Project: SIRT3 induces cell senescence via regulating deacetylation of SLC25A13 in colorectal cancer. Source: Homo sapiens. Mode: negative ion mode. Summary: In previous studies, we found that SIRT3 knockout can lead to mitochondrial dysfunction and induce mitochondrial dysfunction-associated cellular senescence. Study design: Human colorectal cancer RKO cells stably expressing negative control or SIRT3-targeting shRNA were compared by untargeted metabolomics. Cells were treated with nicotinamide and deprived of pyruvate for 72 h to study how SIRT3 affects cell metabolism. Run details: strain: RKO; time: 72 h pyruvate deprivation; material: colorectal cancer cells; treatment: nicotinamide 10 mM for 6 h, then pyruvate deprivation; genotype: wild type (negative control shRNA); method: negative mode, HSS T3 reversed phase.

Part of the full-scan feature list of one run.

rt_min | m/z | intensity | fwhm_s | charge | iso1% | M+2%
10.69 | 151.0382 | 2.9e5 | 10 | - | - | -
10.69 | 185.1166 | 1.7e5 | 22 | - | - | -
10.69 | 409.2342 | 1.7e5 | 33 | - | - | -
10.69 | 578.3553 | 1.5e5 | 13 | - | - | -
10.71 | 229.1431 | 1.1e6 | 6 | 1 | 16 | -
10.71 | 568.2653 | 2.1e5 | 84 | - | - | -
10.71 | 546.2797 | 1.6e5 | 50 | - | - | -
10.73 | 387.2848 | 1.7e6 | 5 | 1 | 18 | -
10.73 | 557.3186 | 8.7e5 | 29 | 1 | 29 | -
10.73 | 152.0334 | 6.4e5 | 5 | - | - | -
10.73 | 475.1956 | 4.8e5 | 6 | - | - | -
10.73 | 688.2583 | 2.3e5 | 23 | - | - | -
10.73 | 155.8638 | 2.0e5 | 58 | - | - | -
10.73 | 171.9452 | 1.9e5 | 56 | - | - | -
10.73 | 584.3548 | 1.7e5 | 16 | - | - | -
10.73 | 623.2575 | 1.7e5 | 45 | - | - | -
10.73 | 160.8401 | 1.6e5 | 7 | - | - | -
10.73 | 559.2847 | 1.6e5 | 24 | - | - | -
10.74 | 608.3156 | 1.2e6 | 22 | - | - | -
10.74 | 530.3001 | 9.5e5 | 26 | 1 | 34 | -
10.74 | 1035.6593 | 3.2e5 | 16 | 1 | 53 | -
10.74 | 89.9238 | 2.5e5 | 188 | - | - | -
10.74 | 487.1592 | 1.8e5 | 10 | - | - | -
10.74 | 613.2609 | 1.7e5 | 14 | - | - | -
10.74 | 255.2316 | 1.5e5 | 6 | - | - | -
10.74 | 931.6121 | 1.5e5 | 24 | - | - | -
10.76 | 480.3077 | 1.7e6 | 20 | 1 | 26 | 8
10.76 | 256.1905 | 7.7e5 | 5 | - | - | -
10.76 | 277.9875 | 1.8e5 | 4 | - | - | -
10.76 | 323.0272 | 1.8e5 | 94 | - | - | -
10.78 | 445.1850 | 6.9e5 | 5 | 1 | 37 | -
10.78 | 149.0587 | 2.7e5 | 5 | - | - | -
10.78 | 353.2317 | 2.7e5 | 8 | - | - | -
10.78 | 507.2707 | 2.5e5 | 60 | - | - | -
10.78 | 508.1802 | 2.5e5 | 4 | - | - | -
10.78 | 301.1645 | 1.8e5 | 4 | - | - | -
10.79 | 609.3192 | 3.8e5 | 21 | - | - | -
10.79 | 540.3718 | 3.1e5 | 23 | - | - | -
10.79 | 277.0163 | 1.8e5 | 4 | - | - | -
10.81 | 883.5308 | 1.0e6 | 87 | - | - | -
10.81 | 886.5493 | 5.2e5 | 71 | - | - | -
10.81 | 612.2582 | 4.4e5 | 16 | - | - | -
10.81 | 543.3370 | 3.7e5 | 21 | - | - | -
10.81 | 153.8667 | 3.3e5 | 35 | - | - | -
10.81 | 182.0078 | 2.3e5 | 30 | - | - | -
10.81 | 135.8929 | 2.0e5 | 25 | - | - | -
10.81 | 327.2162 | 1.9e5 | 22 | - | - | -
10.81 | 117.9172 | 1.6e5 | 35 | - | - | -
10.83 | 253.1432 | 9.2e5 | 6 | - | - | -
10.83 | 598.3057 | 6.6e5 | 75 | - | - | -
10.83 | 173.9244 | 5.0e5 | 57 | - | - | -
10.83 | 96.8357 | 4.6e5 | 30 | - | - | -
10.83 | 429.0783 | 4.6e5 | 28 | - | - | -
10.83 | 163.8956 | 1.8e5 | 53 | - | - | -
10.83 | 837.5366 | 1.6e5 | 20 | - | - | -
10.83 | 564.3287 | 1.5e5 | 36 | - | - | -
10.84 | 532.2961 | 3.0e5 | 30 | - | - | -
10.84 | 299.1475 | 1.8e5 | 28 | - | - | -
10.84 | 583.3344 | 1.7e5 | 16 | - | - | -
10.86 | 795.5476 | 1.6e5 | 16 | - | - | -
10.89 | 468.2709 | 1.1e6 | 5 | 1 | 27 | -
10.89 | 194.9227 | 5.2e5 | 186 | - | - | -
10.89 | 298.1550 | 4.0e5 | 70 | - | - | -
10.89 | 284.1855 | 2.3e5 | 8 | - | - | -
10.89 | 149.0226 | 2.2e5 | 228 | - | - | -
10.89 | 86.2838 | 1.9e5 | 9 | - | - | -
10.91 | 269.1382 | 1.2e6 | 8 | - | - | -
10.91 | 173.1165 | 6.7e5 | 6 | - | - | -
10.91 | 510.2902 | 4.5e5 | 45 | - | - | -
10.91 | 92.9271 | 3.0e5 | 37 | - | - | -
10.91 | 169.0853 | 2.7e5 | 7 | - | - | -
10.91 | 471.3238 | 2.6e5 | 8 | - | - | -
10.91 | 159.0281 | 2.3e5 | 203 | - | - | -
10.91 | 213.1117 | 1.8e5 | 21 | - | - | -
10.91 | 228.9927 | 1.6e5 | 37 | - | - | -
10.91 | 325.2011 | 1.6e5 | 5 | - | - | -
10.92 | 200.1177 | 1.3e6 | 10 | 1 | 15 | -
10.92 | 556.3231 | 1.0e6 | 6 | - | - | -
10.92 | 134.0705 | 1.6e5 | 47 | - | - | -
10.94 | 129.9739 | 3.4e5 | 183 | - | - | -
10.94 | 104.0235 | 2.3e5 | 26 | - | - | -
10.94 | 120.0184 | 2.2e5 | 34 | - | - | -
10.94 | 86.0228 | 2.0e5 | 37 | - | - | -
10.96 | 315.1797 | 1.1e6 | 5 | - | - | -
10.96 | 885.5457 | 1.1e6 | 80 | - | - | -
10.96 | 297.1182 | 8.6e5 | 5 | - | - | -
10.96 | 787.5294 | 6.8e5 | 81 | - | - | -
10.96 | 251.1127 | 5.1e5 | 5 | - | - | -
10.96 | 481.0400 | 3.7e5 | 4 | - | - | -
10.96 | 91.0282 | 2.7e5 | 11 | - | - | -
10.96 | 641.2084 | 2.6e5 | 8 | - | - | -
10.96 | 270.1416 | 1.7e5 | 7 | - | - | -
10.96 | 173.0448 | 1.6e5 | 16 | - | - | -
10.96 | 89.1736 | 1.5e5 | 72 | - | - | -
10.97 | 343.0709 | 1.4e6 | 7 | 1 | 22 | -
10.97 | 439.1509 | 7.8e5 | 5 | - | - | -
10.97 | 227.1274 | 3.2e5 | 6 | - | - | -
10.97 | 333.0901 | 2.6e5 | 5 | - | - | -
10.97 | 441.1474 | 2.4e5 | 4 | - | - | -
10.97 | 397.2246 | 2.2e5 | 59 | - | - | -
10.97 | 346.2947 | 2.1e5 | 4 | - | - | -
10.97 | 765.4993 | 1.7e5 | 16 | - | - | -
10.99 | 329.2319 | 8.1e5 | 12 | 1 | 22 | -
10.99 | 430.3156 | 2.3e5 | 10 | - | - | -
10.99 | 559.2849 | 1.6e5 | 6 | - | - | -
11.00 | 297.1516 | 2.0e6 | 85 | - | - | -
11.00 | 810.5259 | 8.6e5 | 78 | - | - | -
11.00 | 447.0890 | 4.0e5 | 35 | - | - | -
11.00 | 172.0784 | 1.8e5 | 6 | - | - | -
11.00 | 144.0436 | 1.6e5 | 15 | - | - | -
11.02 | 786.5261 | 1.4e6 | 79 | - | - | -
11.02 | 289.0680 | 9.4e5 | 6 | - | - | -
11.02 | 857.5148 | 6.4e5 | 79 | - | - | -
11.02 | 760.5101 | 5.2e5 | 82 | - | - | -
11.02 | 248.5804 | 3.3e5 | 69 | - | - | -
11.02 | 290.1962 | 3.2e5 | 8 | - | - | -
11.02 | 887.5539 | 2.3e5 | 71 | - | - | -
11.04 | 243.1588 | 1.4e6 | 5 | - | - | -
11.04 | 438.2979 | 1.1e6 | 20 | 1 | 27 | -
11.05 | 258.1521 | 9.0e5 | 15 | - | - | -
11.05 | 187.1323 | 5.6e5 | 6 | - | - | -
11.05 | 469.2551 | 3.6e5 | 57 | - | - | -
11.05 | 480.3440 | 2.4e5 | 38 | - | - | -
11.05 | 146.9216 | 2.3e5 | 128 | - | - | -
11.05 | 467.2953 | 2.1e5 | 22 | - | - | -
11.05 | 525.3005 | 2.0e5 | 46 | - | - | -
11.07 | 380.2191 | 1.6e6 | 5 | 1 | 19 | -
11.07 | 530.2838 | 4.7e5 | 20 | - | - | -
11.07 | 311.2216 | 1.6e5 | 15 | - | - | -
11.09 | 562.2219 | 2.6e5 | 22 | - | - | -
11.09 | 791.5161 | 2.1e5 | 11 | - | - | -
11.09 | 90.0078 | 1.6e5 | 20 | - | - | -
11.09 | 727.5448 | 1.5e5 | 15 | - | - | -
11.09 | 612.3492 | 1.5e5 | 21 | - | - | -
11.10 | 286.1283 | 1.8e6 | 5 | - | - | -
11.10 | 835.5293 | 1.7e6 | 84 | 1 | 34 | 10
11.10 | 600.3212 | 1.4e6 | 87 | - | - | -
11.10 | 422.2296 | 1.2e6 | 5 | - | - | -
11.10 | 99.0068 | 9.4e5 | 8 | - | - | -
11.10 | 811.5295 | 5.3e5 | 68 | - | - | -
11.10 | 552.2710 | 3.5e5 | 82 | - | - | -
11.10 | 470.2872 | 2.9e5 | 4 | - | - | -
11.10 | 690.2994 | 2.4e5 | 65 | - | - | -
11.10 | 148.9372 | 1.8e5 | 40 | - | - | -
11.10 | 764.5433 | 1.7e5 | 18 | - | - | -
11.10 | 720.4917 | 1.7e5 | 7 | - | - | -
11.10 | 144.0548 | 1.5e5 | 35 | - | - | -
11.10 | 718.5254 | 1.5e5 | 20 | - | - | -
11.10 | 323.1672 | 1.5e5 | 49 | - | - | -
11.12 | 468.2710 | 3.9e5 | 5 | - | - | -
11.12 | 445.1850 | 3.8e5 | 6 | - | - | -
11.12 | 526.2555 | 3.1e5 | 63 | - | - | -
11.12 | 855.6558 | 2.3e5 | 71 | 1 | 64 | -
11.12 | 556.2665 | 2.1e5 | 50 | - | - | -
11.12 | 792.5702 | 2.1e5 | 51 | - | - | -
11.12 | 135.8929 | 2.1e5 | 14 | - | - | -
11.12 | 585.3014 | 1.7e5 | 50 | - | - | -
11.12 | 734.5305 | 1.6e5 | 6 | - | - | -
11.14 | 466.2918 | 7.0e5 | 26 | - | - | -
11.14 | 558.2812 | 4.7e5 | 71 | - | - | -
11.14 | 166.0492 | 2.8e5 | 18 | - | - | -
11.15 | 309.1729 | 7.3e5 | 44 | - | - | -
11.15 | 90.9316 | 5.6e5 | 160 | - | - | -
11.15 | 393.1701 | 1.6e5 | 14 | - | - | -
11.17 | 448.3049 | 6.1e5 | 5 | - | - | -
11.17 | 473.1795 | 5.5e5 | 8 | - | - | -
11.17 | 331.2475 | 5.0e5 | 6 | - | - | -
11.17 | 255.1048 | 2.8e5 | 54 | - | - | -
11.17 | 502.2921 | 2.3e5 | 41 | - | - | -
11.17 | 91.0282 | 2.2e5 | 8 | - | - | -
11.17 | 260.9151 | 1.8e5 | 127 | - | - | -
11.17 | 525.2798 | 1.6e5 | 38 | - | - | -
11.18 | 761.5131 | 2.6e5 | 60 | - | - | -
11.20 | 446.2294 | 2.6e5 | 4 | - | - | -
11.20 | 165.0539 | 1.8e5 | 18 | - | - | -
11.20 | 162.0655 | 1.8e5 | 14 | - | - | -
11.20 | 584.3375 | 1.7e5 | 13 | - | - | -
11.22 | 282.2062 | 1.9e6 | 5 | - | - | -
11.22 | 241.1431 | 9.5e5 | 5 | - | - | -
11.22 | 884.5342 | 5.8e5 | 88 | - | - | -
11.23 | 293.1781 | 1.0e6 | 34 | - | - | -
11.23 | 556.3157 | 7.6e5 | 18 | - | - | -
11.23 | 534.2816 | 4.4e5 | 5 | - | - | -
11.23 | 858.5180 | 3.4e5 | 90 | - | - | -
11.23 | 595.2866 | 3.1e5 | 55 | - | - | -
11.23 | 673.3750 | 2.4e5 | 4 | - | - | -
11.23 | 582.2813 | 2.4e5 | 83 | - | - | -
11.23 | 873.5630 | 2.0e5 | 45 | - | - | -
11.23 | 720.4937 | 1.8e5 | 14 | - | - | -
11.23 | 303.1435 | 1.8e5 | 4 | - | - | -
11.25 | 779.5601 | 1.2e6 | 88 | 1 | 34 | -
11.25 | 214.1334 | 8.5e5 | 8 | - | - | -
11.25 | 321.1305 | 4.6e5 | 5 | - | - | -
11.25 | 554.2867 | 3.3e5 | 52 | - | - | -
11.25 | 639.2764 | 2.4e5 | 20 | - | - | -
11.25 | 773.5294 | 2.3e5 | 35 | - | - | -
11.25 | 733.5474 | 1.8e5 | 66 | - | - | -
11.25 | 437.2658 | 1.6e5 | 50 | - | - | -
11.26 | 491.1904 | 1.7e6 | 5 | 1 | 30 | -
11.26 | 619.2861 | 1.7e6 | 68 | 1 | 34 | -
